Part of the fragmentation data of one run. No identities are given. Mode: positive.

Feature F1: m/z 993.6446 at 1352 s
n,Peak m/z,I
1,184.0735,14
2,369.1832,10
3,447.2848,4
4,557.2059,10
5,579.3846,5
6,613.2692,42
7,635.4437,100
8,669.3321,38
9,879.5256,5
10,935.5891,6

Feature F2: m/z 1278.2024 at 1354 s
n,Peak m/z,I
1,768.5237,41
2,1014.0181,38
3,1089.7411,49
4,1102.1263,55
5,1116.4604,33
6,1189.0934,100
7,1190.0879,50
8,1240.8142,36
9,1242.0024,82
10,1260.8844,56

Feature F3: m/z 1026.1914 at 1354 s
n,Peak m/z,I
1,147.0657,45
2,149.0450,72
3,221.0845,65
4,460.9520,31
5,535.9713,28
6,594.9366,34
7,595.9380,42
8,655.9041,28
9,728.9234,47
10,729.9229,100

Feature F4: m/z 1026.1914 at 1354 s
n,Peak m/z,I
1,817.9993,1
2,832.0421,3
3,905.1077,8
4,906.0510,24
5,920.0908,1
6,993.2783,31
7,994.1034,100
8,994.8506,2
9,1009.0992,4
10,1010.0762,14

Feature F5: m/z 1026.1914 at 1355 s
n,Peak m/z,I
1,147.0658,36
2,149.0449,60
3,221.0845,57
4,400.9849,31
5,460.9518,37
6,534.9704,38
7,594.9371,51
8,654.9045,32
9,728.9233,100
10,742.9748,25

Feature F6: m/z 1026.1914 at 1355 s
n,Peak m/z,I
1,816.9719,1
2,830.9789,3
3,905.0176,25
4,919.0821,1
5,993.0184,100
6,993.6876,3
7,1009.0233,13

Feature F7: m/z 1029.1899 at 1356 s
n,Peak m/z,I
1,147.0656,50
2,149.0447,85
3,221.0843,62
4,536.9669,28
5,596.9337,32
6,597.9368,26
7,729.9235,29
8,730.9210,69
9,731.9211,100
10,745.9740,28

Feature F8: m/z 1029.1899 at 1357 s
n,Peak m/z,I
1,834.1793,2
2,906.0763,2
3,907.0916,6
4,908.1047,23
5,922.2026,1
6,994.4874,2
7,995.3085,17
8,996.1420,100
9,996.8895,1
10,1011.9905,19

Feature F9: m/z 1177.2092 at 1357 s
n,Peak m/z,I
1,953.0154,5
2,967.0800,10
3,1039.9856,7
4,1041.0161,32
5,1055.1470,18
6,1128.9771,50
7,1143.0107,100
8,1143.6387,6
9,1144.9365,14
10,1160.9633,42

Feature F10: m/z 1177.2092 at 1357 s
n,Peak m/z,I
1,966.0100,12
2,1039.4061,8
3,1040.0601,38
4,1054.0526,23
5,1128.0410,57
6,1141.1772,11
7,1142.1914,100
8,1143.9967,15
9,1159.1490,9
10,1160.0813,44

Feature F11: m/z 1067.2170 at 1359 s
n,Peak m/z,I
1,283.2686,17
2,705.7795,15
3,783.9352,8
4,980.2573,12
5,983.7738,14
6,1007.6811,14
7,1010.7683,100
8,1017.9898,14
9,1049.7200,17
10,1064.5992,8

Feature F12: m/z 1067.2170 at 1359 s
n,Peak m/z,I
1,691.3518,21
2,888.6041,24
3,979.0271,21
4,982.3466,45
5,1009.2828,34
6,1025.7722,30
7,1029.8353,33
8,1031.6841,63
9,1048.5804,100
10,1049.4331,75

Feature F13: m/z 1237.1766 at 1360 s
n,Peak m/z,I
1,1026.8573,21
2,1101.0808,33
3,1114.3314,20
4,1115.1317,60
5,1120.3580,22
6,1188.8285,100
7,1202.8564,15
8,1204.7268,44
9,1220.5381,39
10,1221.2290,38

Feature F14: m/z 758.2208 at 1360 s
n,Peak m/z,I
1,147.0658,25
2,149.0450,39
3,221.0845,45
4,225.0432,17
5,281.0513,100
6,299.0620,39
7,341.0180,72
8,355.0703,39
9,359.0287,30
10,415.0371,47

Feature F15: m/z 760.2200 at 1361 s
n,Peak m/z,I
1,147.0657,37
2,149.0449,59
3,221.0844,51
4,281.0512,100
5,282.0516,43
6,283.0485,36
7,299.0618,39
8,341.0178,60
9,342.0181,34
10,343.0156,34

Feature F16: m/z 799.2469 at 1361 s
n,Peak m/z,I
1,104.1065,1
2,124.9997,4
3,146.9808,1
4,184.0733,100
5,185.0765,2
6,295.0672,2
7,511.7771,1

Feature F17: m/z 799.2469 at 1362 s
n,Peak m/z,I
1,184.0225,100
2,547.3467,10
3,738.6722,7
4,739.6408,30
5,740.7146,7
6,741.6696,2
7,763.6961,2
8,765.4705,4
9,780.8776,8
10,781.8498,21

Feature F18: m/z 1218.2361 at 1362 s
n,Peak m/z,I
1,495.6567,13
2,532.4767,11
3,575.1098,10
4,593.2724,100
5,655.0038,13
6,998.8544,9
7,1033.4568,11
8,1158.7561,11
9,1159.6323,22
10,1201.5908,10

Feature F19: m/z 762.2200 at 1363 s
n,Peak m/z,I
1,147.0656,49
2,149.0448,72
3,221.0842,61
4,281.0511,92
5,282.0515,71
6,283.0482,100
7,341.0177,47
8,342.0181,43
9,343.0153,78
10,417.0349,53

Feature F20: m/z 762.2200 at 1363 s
n,Peak m/z,I
1,281.0312,75
2,282.0508,59
3,283.0442,100
4,284.0546,32
5,431.0951,61
6,432.0565,40
7,504.1357,38
8,505.1321,97
9,506.1399,79
10,507.0974,78

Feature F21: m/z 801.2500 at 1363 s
n,Peak m/z,I
1,184.0438,100
2,185.0593,16
3,513.7372,6
4,547.3389,8
5,548.3911,9
6,549.3243,5
7,740.4623,11
8,765.5683,11
9,781.7944,5
10,782.7504,13

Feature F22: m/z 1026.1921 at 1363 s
n,Peak m/z,I
1,147.0657,33
2,149.0448,60
3,221.0844,56
4,400.9849,27
5,460.9518,34
6,534.9700,37
7,594.9369,50
8,654.9037,31
9,728.9233,100
10,742.9737,25

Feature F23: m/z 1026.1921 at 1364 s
n,Peak m/z,I
1,772.5331,2
2,817.0560,2
3,831.0913,3
4,905.0752,31
5,919.2161,2
6,992.5019,14
7,993.1832,100
8,994.1057,1
9,1009.0608,22

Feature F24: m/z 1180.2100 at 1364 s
n,Peak m/z,I
1,954.8892,9
2,969.1195,16
3,1043.0616,58
4,1056.5071,10
5,1057.1627,18
6,1073.1410,12
7,1131.0277,62
8,1144.2874,17
9,1145.0912,100
10,1163.0897,18

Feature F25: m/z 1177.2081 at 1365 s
n,Peak m/z,I
1,953.1488,8
2,1040.4121,10
3,1041.2504,48
4,1055.1196,13
5,1071.2823,11
6,1129.1332,49
7,1143.0758,100
8,1143.7435,7
9,1145.1162,12
10,1161.1433,17

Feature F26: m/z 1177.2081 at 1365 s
n,Peak m/z,I
1,952.0059,11
2,966.0592,7
3,1039.0105,10
4,1040.0634,44
5,1054.0809,17
6,1070.0800,7
7,1128.1385,38
8,1141.9974,100
9,1144.0785,14
10,1159.9984,22

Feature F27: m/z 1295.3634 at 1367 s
n,Peak m/z,I
1,341.0239,9
2,355.1514,27
3,429.0117,28
4,430.2014,11
5,431.1914,16
6,503.1273,14
7,504.1286,10
8,505.0771,12
9,1259.8984,26
10,1261.0922,100

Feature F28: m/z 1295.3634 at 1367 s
n,Peak m/z,I
1,341.0276,23
2,355.0339,44
3,356.0915,18
4,429.0927,51
5,430.1686,25
6,503.1059,24
7,504.1349,16
8,1258.6033,25
9,1259.7190,65
10,1260.3533,100

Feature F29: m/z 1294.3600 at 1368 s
n,Peak m/z,I
1,281.0650,19
2,341.0117,17
3,355.0224,56
4,429.0511,57
5,445.1102,13
6,503.0344,36
7,1242.9530,7
8,1257.1945,9
9,1258.2130,28
10,1259.1649,100

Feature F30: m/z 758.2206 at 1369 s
n,Peak m/z,I
1,147.0656,26
2,149.0449,36
3,221.0843,41
4,225.0430,18
5,281.0511,100
6,299.0617,39
7,341.0177,66
8,355.0703,36
9,359.0285,28
10,415.0370,45

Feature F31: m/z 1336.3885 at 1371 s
n,Peak m/z,I
1,1048.1000,37
2,1086.2781,49
3,1104.9031,69
4,1114.3286,100
5,1159.8591,66
6,1166.9106,38
7,1246.2382,41
8,1247.2450,21

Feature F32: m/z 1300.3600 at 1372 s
n,Peak m/z,I
1,95.9913,100
2,104.9178,86
3,153.9776,93
4,174.1632,95
5,446.5392,87
6,475.6531,99
7,555.5609,91
8,597.9674,96
9,622.5846,96
10,737.7272,95

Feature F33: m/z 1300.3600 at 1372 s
n,Peak m/z,I
1,356.0492,29
2,357.0984,26
3,429.0797,25
4,1264.3987,40
5,1265.2173,100
6,1278.5796,18

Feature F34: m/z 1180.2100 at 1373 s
n,Peak m/z,I
1,968.9540,16
2,1041.9242,15
3,1043.0098,32
4,1057.1534,14
5,1073.0277,24
6,1131.1027,67
7,1144.4880,14
8,1145.1799,47
9,1147.1671,25
10,1162.9042,100

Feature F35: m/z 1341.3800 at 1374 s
n,Peak m/z,I
1,940.8464,54
2,1025.6323,41
3,1162.9108,92
4,1252.3324,100
5,1273.2328,50
6,1282.8403,60
7,1285.1040,54
8,1300.4535,41
9,1323.8425,43
10,1325.2224,80

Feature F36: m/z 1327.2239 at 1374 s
n,Peak m/z,I
1,1101.1367,38
2,1115.0874,32
3,1189.1401,100
4,1203.0291,59
5,1205.1077,30
6,1221.1016,56
7,1276.5664,36
8,1277.2445,71
9,1292.5632,22
10,1293.2844,47

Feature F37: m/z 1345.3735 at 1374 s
n,Peak m/z,I
1,1111.0837,30
2,1142.4969,38
3,1203.3990,33
4,1272.9552,26
5,1285.7195,26
6,1287.8030,26
7,1305.9836,45
8,1308.2286,46
9,1310.3134,100
10,1330.3318,30

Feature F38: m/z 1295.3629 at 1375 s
n,Peak m/z,I
1,340.9678,11
2,355.1736,12
3,356.1049,9
4,357.1096,13
5,429.1442,34
6,430.0816,13
7,431.0595,17
8,503.2032,21
9,1260.1536,40
10,1261.2833,100

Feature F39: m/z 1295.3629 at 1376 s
n,Peak m/z,I
1,281.9885,7
2,355.0298,34
3,356.1375,13
4,429.1195,25
5,430.0801,9
6,503.3565,13
7,504.1357,12
8,964.1861,8
9,1259.2571,12
10,1260.2681,100

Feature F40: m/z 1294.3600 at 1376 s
n,Peak m/z,I
1,281.0602,26
2,325.0134,17
3,341.0590,19
4,355.0681,67
5,371.1762,16
6,429.1200,47
7,503.1193,48
8,519.4655,13
9,1256.9686,16
10,1259.0671,100

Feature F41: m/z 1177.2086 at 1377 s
n,Peak m/z,I
1,953.1495,10
2,966.9501,17
3,1041.0818,26
4,1055.1511,26
5,1071.1897,19
6,1128.0714,18
7,1129.2092,56
8,1142.9537,29
9,1145.2815,14
10,1161.2222,100

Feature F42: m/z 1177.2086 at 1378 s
n,Peak m/z,I
1,1039.1461,13
2,1040.0435,69
3,1054.1047,16
4,1070.1637,19
5,1128.0646,79
6,1141.5597,33
7,1142.2437,57
8,1144.0067,42
9,1159.5066,34
10,1160.2205,100

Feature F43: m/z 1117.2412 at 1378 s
n,Peak m/z,I
1,907.0624,40
2,979.8619,19
3,981.1172,39
4,995.1678,100
5,1069.1483,88
6,1074.7471,24
7,1075.8857,25
8,1083.1661,81
9,1085.0625,43
10,1101.0323,70

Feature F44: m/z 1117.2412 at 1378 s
n,Peak m/z,I
1,906.1790,51
2,980.2133,34
3,993.4617,55
4,994.2339,80
5,1010.3103,23
6,1067.9844,100
7,1074.9059,29
8,1080.8384,18
9,1099.3719,38
10,1100.2195,63

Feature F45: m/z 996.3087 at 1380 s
n,Peak m/z,I
1,149.0449,12
2,223.0637,11
3,266.9991,33
4,281.0511,42
5,285.0096,30
6,299.0619,16
7,341.0178,59
8,355.0702,100
9,359.0287,24
10,429.0887,10

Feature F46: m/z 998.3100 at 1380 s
n,Peak m/z,I
1,266.9991,46
2,281.0513,52
3,285.0098,36
4,341.0174,61
5,342.0178,25
6,343.0160,25
7,355.0702,100
8,356.0705,49
9,357.0674,42
10,359.0284,24

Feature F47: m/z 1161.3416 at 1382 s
n,Peak m/z,I
1,281.1000,20
2,341.1003,12
3,355.0669,18
4,357.0399,13
5,429.2374,24
6,431.4327,17
7,1112.4423,25
8,1113.3054,100
9,1126.3783,13
10,1127.3364,33

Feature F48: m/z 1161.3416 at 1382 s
n,Peak m/z,I
1,341.0511,10
2,355.0460,28
3,355.9706,20
4,428.9727,29
5,430.1073,20
6,445.4113,12
7,503.6991,8
8,1110.7708,19
9,1112.0172,100
10,1126.1019,43

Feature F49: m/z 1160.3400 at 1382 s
n,Peak m/z,I
1,281.0923,15
2,341.0675,16
3,355.1017,55
4,371.2173,8
5,429.1215,58
6,445.1599,19
7,503.1522,31
8,1110.2347,34
9,1111.2803,100
10,1125.3423,38

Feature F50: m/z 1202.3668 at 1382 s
n,Peak m/z,I
1,745.5463,84
2,919.3433,62
3,1034.9375,79
4,1039.9915,68
5,1041.2675,49
6,1114.9041,92
7,1165.6252,63
8,1167.6112,53
9,1180.0327,100
10,1184.4690,77

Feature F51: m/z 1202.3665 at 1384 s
n,Peak m/z,I
1,838.7207,38
2,1040.5076,68
3,1056.9728,45
4,1142.8093,100
5,1143.7096,62
6,1151.0493,44
7,1167.2396,30
8,1176.4030,37
9,1184.2463,60
10,1184.9504,64

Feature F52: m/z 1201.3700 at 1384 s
n,Peak m/z,I
1,521.3088,29
2,669.0996,48
3,1024.9751,46
4,1039.2039,27
5,1089.6533,44
6,1113.0375,100
7,1141.5518,47
8,1142.6725,36
9,1182.8058,80
10,1184.0997,26

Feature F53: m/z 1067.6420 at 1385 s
n,Peak m/z,I
1,186.0123,2
2,360.9513,2
3,414.1326,3
4,526.5570,2
5,787.3291,15
6,814.6020,2
7,843.3928,75
8,899.4560,99
9,955.5187,100
10,1011.5811,21

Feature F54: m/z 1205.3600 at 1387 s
n,Peak m/z,I
1,428.9150,18
2,812.7922,26
3,877.9515,18
4,934.5591,17
5,1054.2294,25
6,1067.7267,21
7,1147.6278,100
8,1155.1395,29
9,1170.0145,14
10,1187.9672,15

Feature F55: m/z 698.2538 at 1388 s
n,Peak m/z,I
1,147.0656,22
2,149.0448,35
3,207.0323,31
4,221.0842,100
5,225.0428,43
6,239.0948,19
7,281.0509,44
8,295.1028,32
9,299.0616,18
10,369.1217,13

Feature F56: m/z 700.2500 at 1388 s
n,Peak m/z,I
1,147.0656,27
2,149.0449,41
3,207.0323,31
4,221.0844,100
5,222.0850,27
6,223.0809,33
7,225.0430,42
8,239.0949,19
9,281.0510,35
10,295.1031,23

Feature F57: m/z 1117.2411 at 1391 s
n,Peak m/z,I
1,981.1783,24
2,995.0991,39
3,1011.0759,100
4,1069.0939,26
5,1076.0251,45
6,1082.3785,26
7,1083.1962,77
8,1085.2211,16
9,1100.8351,38
10,1101.4922,17

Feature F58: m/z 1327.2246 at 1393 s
n,Peak m/z,I
1,1100.9359,18
2,1188.2480,23
3,1189.2102,66
4,1203.1927,35
5,1205.1434,39
6,1221.0405,16
7,1276.0339,15
8,1277.1123,94
9,1291.9330,21
10,1293.0181,100

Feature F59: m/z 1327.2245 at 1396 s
n,Peak m/z,I
1,1099.1576,15
2,1099.9861,21
3,1114.0234,22
4,1187.8950,79
5,1202.0885,29
6,1204.0149,35
7,1220.0297,23
8,1275.9772,100
9,1291.9734,52
10,1310.0323,12

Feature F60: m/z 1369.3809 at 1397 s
n,Peak m/z,I
1,355.1624,38
2,356.1826,15
3,429.0709,40
4,430.0404,15
5,431.1512,15
6,503.3049,18
7,504.1698,15
8,1319.2175,11
9,1334.4977,49
10,1335.3690,100

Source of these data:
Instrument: LTQ Velos ETD
Method: LC-MS/MS lipidomics, positive mode
Run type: pooled QC
Dataset: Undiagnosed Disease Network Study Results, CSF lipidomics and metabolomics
